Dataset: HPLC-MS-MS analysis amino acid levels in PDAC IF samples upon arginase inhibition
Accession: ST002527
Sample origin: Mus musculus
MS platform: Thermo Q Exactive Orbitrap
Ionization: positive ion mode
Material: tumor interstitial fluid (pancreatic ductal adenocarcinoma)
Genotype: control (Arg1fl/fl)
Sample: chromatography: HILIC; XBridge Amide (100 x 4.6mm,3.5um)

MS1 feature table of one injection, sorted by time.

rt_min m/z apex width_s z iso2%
4.27 450.358 2.5e5 6 1 -
4.27 303.173 2.2e5 7 - -
4.27 444.368 1.9e5 6 - -
4.27 402.358 1.7e5 7 1 -
4.27 442.352 1.3e5 7 - -
4.27 335.221 1.3e5 9 - -
4.27 371.326 1.2e5 6 - -
4.27 472.342 1.2e5 6 - -
4.27 446.324 1.2e5 7 - -
4.27 184.073 1.1e5 10 - -
4.27 331.205 1.0e5 6 - -
4.27 386.326 1.0e5 6 - -
4.27 415.277 9.9e4 6 - -
4.27 298.273 9.8e4 7 - -
4.27 83.058 8.9e4 32 - -
4.27 474.356 8.8e4 7 - -
4.27 442.388 8.7e4 6 - -
4.27 232.191 8.5e4 18 - -
4.27 320.294 8.0e4 6 - -
4.27 388.305 7.5e4 6 - -
4.27 142.123 6.6e4 36 - -
4.27 148.097 3.8e4 79 - -
4.29 494.324 7.1e5 7 1 -
4.29 370.295 6.7e5 7 - -
4.29 370.258 6.2e5 9 1 56
4.29 481.240 6.1e5 9 1 -
4.29 301.285 6.0e5 8 - -
4.29 464.313 5.3e5 7 1 22
4.29 396.310 4.2e5 6 1 -
4.29 437.214 4.1e5 7 - -
4.29 454.292 4.1e5 7 - -
4.29 416.285 4.0e5 9 1 -
4.29 482.324 3.9e5 7 1 -
4.29 329.316 3.7e5 8 1 -
4.29 228.268 3.5e5 6 - -
4.29 344.279 3.3e5 7 - -
4.29 467.224 3.2e5 8 1 -
4.29 393.188 3.2e5 8 - -
4.29 478.292 3.2e5 7 - -
4.29 368.279 3.0e5 7 - -
4.29 328.233 2.9e5 9 - -
4.29 302.305 2.7e5 7 1 -
4.29 343.295 2.7e5 6 - -
4.29 306.238 2.6e5 16 1 -
4.29 446.295 2.5e5 7 - -
4.29 468.308 2.4e5 7 - -
4.29 394.295 2.4e5 7 - -
4.29 349.162 2.4e5 16 - -
4.29 423.198 2.2e5 23 - -
4.29 490.322 2.0e5 7 - -
4.29 422.325 1.9e5 7 - -
4.29 416.337 1.9e5 6 - -
4.29 476.373 1.9e5 6 - -
4.29 402.269 1.8e5 15 - -
4.29 462.297 1.8e5 7 - -
4.29 358.243 1.7e5 31 - -
4.29 440.337 1.6e5 6 - -
4.29 464.335 1.5e5 6 - -
4.29 300.199 1.5e5 10 - -
4.29 353.232 1.5e5 7 - -
4.29 414.357 1.4e5 6 - -
4.29 299.149 1.4e5 7 - -
4.29 305.136 1.3e5 20 - -
4.29 268.203 1.3e5 8 - -
4.29 459.487 1.1e5 6 - -
4.29 284.207 1.1e5 13 - -
4.29 348.325 1.1e5 7 - -
4.29 333.187 1.0e5 19 - -
4.29 440.314 9.8e4 6 - -
4.29 302.215 9.2e4 6 - -
4.29 423.274 8.9e4 7 - -
4.29 476.253 8.6e4 7 - -
4.29 391.188 8.5e4 13 - -
4.29 317.211 8.3e4 7 - -
4.29 410.265 8.3e4 7 - -
4.29 452.312 8.2e4 9 - -
4.29 316.175 7.1e4 7 - -
4.29 155.118 6.5e4 8 - -
4.29 393.264 6.3e4 6 - -
4.29 124.083 5.5e4 6 - -
4.29 213.160 3.1e4 14 - -
4.31 484.206 4.2e5 16 - -
4.31 377.214 7.2e4 7 - -
4.31 252.230 6.2e4 7 - -
4.31 75.056 4.0e4 35 - -
4.34 489.162 2.7e5 17 1 -
4.34 262.201 1.9e5 29 - -
4.34 199.039 1.3e5 23 - -
4.36 206.077 1.4e5 25 - -
4.36 288.301 1.2e5 12 - -
4.36 163.133 9.1e4 17 - -
4.36 61.029 6.8e4 48 - -
4.36 161.993 6.7e4 39 - -
4.36 469.184 6.3e4 14 - -
4.36 89.107 4.3e4 35 - -
4.36 224.088 3.5e4 13 - -
4.36 98.071 3.1e4 63 - -
4.36 403.272 2.6e4 9 - -
4.38 203.223 4.2e5 13 1 -
4.38 140.002 1.9e5 25 - -
4.38 211.273 4.2e4 9 - -
4.38 94.929 4.2e4 21 - -
4.41 96.922 4.3e5 44 - -
4.41 222.005 2.0e5 28 - -
4.41 203.008 1.7e5 29 - -
4.41 215.223 1.3e5 12 - -
4.41 170.129 1.3e5 44 - -
4.41 183.061 1.1e5 22 - -
4.41 102.055 1.1e5 48 - -
4.41 129.138 1.0e5 14 - -
4.41 294.929 7.6e4 17 - -
4.41 196.952 6.3e4 22 - -
4.41 158.012 4.3e4 21 - -
4.41 206.027 3.6e4 19 - -
4.41 186.828 3.3e4 32 - -
4.41 376.931 3.1e4 15 - -
4.41 154.215 3.0e4 7 - -
4.41 160.901 2.7e4 13 - -
4.41 244.786 2.7e4 18 - -
4.41 76.076 2.4e4 9 - -
4.43 218.943 6.8e5 39 - -
4.43 165.051 5.6e5 25 1 13
4.43 199.001 5.0e5 51 1 35
4.43 335.146 2.9e5 31 - -
4.43 146.019 2.7e5 48 - -
4.43 379.172 2.4e5 25 1 -
4.43 241.049 2.0e5 22 - -
4.43 200.023 1.7e5 23 - -
4.43 237.979 1.5e5 26 - -
4.43 278.956 1.2e5 16 - -
4.43 300.946 1.1e5 32 - -
4.43 290.243 1.0e5 23 - -
4.43 284.972 8.1e4 23 - -
4.43 236.915 5.8e4 44 - -
4.43 225.072 5.2e4 17 - -
4.43 289.162 5.0e4 25 - -
4.43 262.982 4.9e4 16 - -
4.43 296.927 3.7e4 19 - -
4.43 185.021 3.4e4 15 - -
4.43 216.027 3.3e4 21 - -
4.43 140.108 3.3e4 44 - -
4.43 204.967 2.8e4 37 - -
4.43 104.107 2.6e4 60 - -
4.43 137.948 2.6e4 32 - -
4.46 234.917 2.5e5 44 - -
4.46 184.181 1.2e5 63 - -
4.46 220.941 1.1e5 37 - -
4.46 239.069 5.5e4 19 - -
4.46 354.274 4.7e4 23 - -
4.46 75.057 4.3e4 40 - -
4.46 158.165 4.3e4 46 - -
4.46 154.122 4.3e4 32 - -
4.46 240.076 4.1e4 28 - -
4.46 246.784 3.3e4 16 - -
4.46 150.058 3.2e4 44 - -
4.46 172.851 3.0e4 30 - -
4.46 239.977 2.9e4 31 - -
4.46 94.065 2.8e4 23 - -
4.46 146.117 2.7e4 57 - -
4.49 114.893 3.0e5 41 - -
4.49 88.076 1.7e5 92 - -
4.49 186.995 1.6e5 35 - -
4.49 184.045 3.0e4 19 - -
4.49 329.764 2.6e4 31 - -
4.51 202.969 4.5e5 37 - -
4.51 291.120 3.5e5 30 1 7
4.51 314.217 2.0e5 31 1 -
4.51 158.154 1.6e5 63 - -
4.51 319.172 1.6e5 30 - -
4.51 122.964 1.1e5 47 - -
4.51 316.920 7.4e4 28 - -
4.51 60.064 6.7e4 56 - -
4.51 419.097 4.6e4 28 - -
4.51 219.946 3.2e4 37 - -
4.51 360.957 3.0e4 15 - -
4.51 225.189 3.0e4 59 - -
4.51 245.135 2.8e4 18 - -
4.51 125.107 2.8e4 59 - -
4.51 266.151 2.5e4 19 - -
4.53 337.144 4.4e4 44 - -
4.53 446.236 2.7e4 15 - -
4.53 93.065 2.7e4 63 - -
4.56 116.071 7.8e5 267 - -
4.56 473.264 5.4e5 19 1 -
4.56 434.312 2.4e5 10 1 -
4.56 175.034 1.7e5 30 - -
4.56 270.191 1.3e5 31 - -
4.56 83.063 1.0e5 13 - -
4.56 414.214 8.6e4 7 - -
4.56 75.044 5.4e4 28 - -
4.56 271.806 4.8e4 38 - -
4.56 376.258 4.5e4 19 - -
4.56 336.149 4.5e4 18 - -
4.56 170.854 3.8e4 28 - -
4.56 454.170 3.5e4 38 - -
4.56 170.117 2.8e4 59 - -
4.56 188.825 2.8e4 23 - -
4.56 156.102 2.5e4 12 - -
4.58 192.170 1.8e5 10 - -
4.58 253.164 1.2e5 30 - -
4.58 192.173 7.2e4 31 - -
4.58 250.201 6.3e4 31 - -
4.58 363.198 6.0e4 22 - -
4.58 290.127 4.1e4 26 - -
4.58 487.159 3.4e4 10 - -
4.58 297.190 3.0e4 19 - -
4.58 311.217 2.9e4 28 - -
4.58 292.211 2.5e4 28 - -
4.60 191.008 5.4e5 28 1 7
4.60 206.982 5.0e5 30 1 12
4.60 192.150 2.5e5 47 - -
4.60 275.146 1.9e5 30 1 -
4.60 98.919 1.2e5 44 - -
4.60 192.147 9.4e4 34 - -
4.60 121.974 5.9e4 13 - -
4.60 209.138 5.8e4 34 - -
4.60 116.891 4.8e4 43 - -
4.60 273.011 4.7e4 31 - -
4.60 216.060 3.6e4 24 - -
4.60 347.735 3.2e4 17 - -
4.63 453.209 3.9e5 28 1 -
4.63 497.235 2.2e5 23 1 -
4.63 192.152 2.1e5 26 - -
4.63 476.306 1.8e5 28 - -
4.63 233.201 1.5e5 27 - -
4.63 211.105 6.2e4 28 - -
4.63 288.985 6.1e4 19 - -
4.63 437.234 5.2e4 27 - -
4.63 273.803 4.7e4 44 - -
4.63 225.029 4.4e4 37 - -
4.63 157.097 3.4e4 62 - -
4.63 264.180 2.8e4 32 - -
4.63 192.251 2.7e4 15 - -
4.63 302.196 2.6e4 28 - -
4.63 139.050 2.4e4 59 - -
4.66 117.074 4.5e4 65 - -
4.68 109.076 3.6e4 65 - -
4.71 409.183 5.1e5 24 1 6
4.71 388.253 3.1e5 28 1 -
4.71 432.279 2.3e5 31 1 -
4.71 393.209 8.3e4 22 - -
4.71 181.899 5.4e4 56 - -
4.71 110.060 3.7e4 62 - -
4.71 255.832 3.3e4 37 - -
4.71 481.261 2.8e4 13 - -
4.71 201.112 2.5e4 15 - -
4.71 272.185 2.5e4 19 - -
4.73 321.130 6.6e5 24 1 6
4.73 365.156 6.0e5 24 1 7
4.73 124.087 4.8e5 62 - -
4.73 344.227 3.6e5 28 1 -
4.73 305.157 3.4e5 22 1 -
4.73 117.113 2.0e5 56 - -
4.73 153.090 1.9e5 51 - -
4.73 349.183 1.4e5 24 1 -
4.73 155.087 6.5e4 49 - -
4.73 160.116 3.4e4 65 - -
4.73 418.243 2.8e4 69 - -
4.73 162.076 2.8e4 63 - -
4.73 114.055 2.7e4 62 - -
4.75 300.201 4.6e5 27 - -
4.75 197.873 9.5e4 57 - -
4.75 297.201 9.3e4 20 - -
4.75 278.108 9.1e4 31 - -
4.75 253.175 4.2e4 35 - -
4.75 192.131 3.0e4 13 - -
4.75 287.779 3.0e4 38 - -
4.75 149.071 2.8e4 56 - -
4.75 341.228 2.7e4 19 - -
4.75 83.069 2.5e4 25 - -
4.78 114.091 1.8e5 65 - -
4.78 279.102 6.1e4 25 - -
4.80 358.780 3.5e4 44 - -
4.80 194.117 3.3e4 62 - -
4.80 288.253 3.1e4 43 - -
4.80 84.044 3.0e4 59 - -
4.83 261.131 5.2e5 24 1 -
4.83 217.104 4.0e5 40 1 -
4.83 193.157 7.2e4 35 - -
4.83 192.128 4.8e4 29 - -
4.83 199.870 4.4e4 56 - -
4.83 165.113 4.4e4 65 - -
4.83 241.191 3.2e4 22 - -
4.83 125.939 2.8e4 40 - -
4.83 176.092 2.5e4 38 - -
4.85 475.325 5.5e5 26 1 -
4.85 233.078 4.1e5 43 - -
4.85 192.167 1.7e5 16 - -
4.85 302.243 1.0e5 40 - -
4.85 193.159 4.9e4 30 - -
4.85 372.757 4.0e4 38 - -
4.85 192.139 3.9e4 34 - -
4.85 490.165 2.5e4 12 - -
4.85 169.097 2.5e4 41 - -
4.88 192.176 4.4e4 9 - -
4.90 212.118 1.7e5 31 - -
4.92 398.312 2.1e5 34 1 -
4.92 492.302 4.5e4 22 - -
4.92 356.783 3.3e4 47 - -
4.95 453.343 2.4e5 38 - -
4.95 249.157 1.1e5 37 - -
4.95 362.241 9.6e4 27 1 -
4.95 298.824 8.1e4 50 - -
4.95 485.164 7.0e4 43 - -
4.95 470.369 4.6e4 40 - -
4.95 300.822 4.4e4 47 - -
4.95 316.796 3.2e4 46 - -
4.95 229.141 2.5e4 54 - -
4.97 282.850 5.2e4 50 - -
4.97 374.754 3.7e4 43 - -
4.97 234.081 3.7e4 43 - -
4.97 487.159 3.5e4 22 - -
4.97 80.037 3.0e4 38 - -
4.97 235.076 2.6e4 38 - -
5.00 358.367 2.9e5 24 1 -
5.00 190.923 2.9e4 10 - -
5.00 193.407 2.8e4 19 - -
5.12 328.232 5.0e4 18 - -
5.12 127.123 4.9e4 63 - -
5.12 284.848 2.8e4 37 - -
5.12 341.262 2.8e4 32 - -
5.15 80.948 2.1e5 10 - -
5.15 82.945 6.4e4 10 - -
5.15 81.047 3.8e4 12 - -
5.15 125.090 3.1e4 59 - -
5.17 208.918 8.7e4 22 - -
5.17 138.906 2.5e4 6 - -
5.19 123.941 4.0e5 50 - -
5.19 286.231 2.6e5 35 - -
5.19 107.967 1.0e5 47 - -
5.19 341.817 9.3e4 13 - -
5.19 309.869 6.6e4 13 - -
5.19 148.993 5.0e4 53 - -
5.19 180.109 4.7e4 41 - -
5.19 410.821 4.3e4 12 - -
5.19 164.967 4.1e4 51 - -
5.19 226.890 4.0e4 15 - -
5.19 438.378 3.5e4 41 - -
5.19 327.841 3.1e4 12 - -
5.19 139.123 3.0e4 50 - -
5.19 343.815 2.6e4 9 - -
5.19 93.045 2.5e4 34 - -
5.19 488.433 2.5e4 38 - -
5.22 240.866 2.9e5 21 - -
5.22 224.892 2.4e5 16 - -
5.22 325.843 1.2e5 15 - -
5.22 286.248 1.1e5 28 - -
5.22 372.259 7.8e4 16 - -
5.22 242.864 6.7e4 19 - -
5.22 426.794 5.9e4 12 - -
5.22 166.097 4.4e4 82 - -
5.22 442.768 4.3e4 10 - -
5.22 383.802 3.7e4 37 - -
5.22 394.352 3.4e4 40 - -
5.22 184.060 2.7e4 18 - -
5.22 401.773 2.6e4 33 - -
5.25 141.913 1.9e5 46 - -
5.25 416.285 9.2e4 13 1 -
5.25 99.055 6.6e4 75 - -
5.25 177.039 6.2e4 12 - -
5.25 314.798 5.7e4 49 - -
5.25 194.066 5.3e4 13 - -
5.25 208.154 4.9e4 29 - -
5.25 399.776 4.5e4 40 - -
5.25 482.404 3.4e4 40 - -
5.25 488.357 3.3e4 25 - -
5.25 444.331 3.1e4 27 - -
5.25 429.294 3.0e4 15 - -
5.25 468.389 2.7e4 18 - -
5.25 424.363 2.4e4 22 - -
5.27 120.056 9.6e4 98 - -
5.27 437.214 7.9e4 12 - -
5.27 82.042 3.4e4 116 - -
5.27 408.368 2.4e4 28 - -
5.30 86.024 3.7e4 47 - -
5.32 173.078 5.2e4 28 - -
5.32 215.845 4.8e4 12 - -
5.32 100.039 4.0e4 44 - -
5.32 266.151 2.7e4 32 - -
5.34 346.331 7.9e5 15 1 -
5.34 330.336 1.5e5 19 - -
5.34 460.311 1.2e5 15 1 -
5.34 207.124 1.1e5 15 - -
5.34 372.347 1.1e5 22 1 -
5.34 213.847 1.1e5 10 - -
5.34 481.240 1.0e5 12 - -
5.34 189.052 1.0e5 30 - -
5.34 374.362 1.0e5 16 1 -
5.34 247.094 8.5e4 9 - -
5.34 356.352 6.9e4 13 - -
5.34 245.115 6.5e4 57 - -
5.34 316.320 5.9e4 15 - -
5.34 344.315 5.1e4 19 - -
5.34 466.175 4.6e4 10 - -
5.34 150.055 4.3e4 18 - -
5.34 317.056 4.3e4 66 - -
5.34 172.097 4.3e4 67 - -
5.34 289.777 3.7e4 7 - -
5.34 287.779 3.3e4 6 - -
5.34 465.262 3.1e4 13 - -
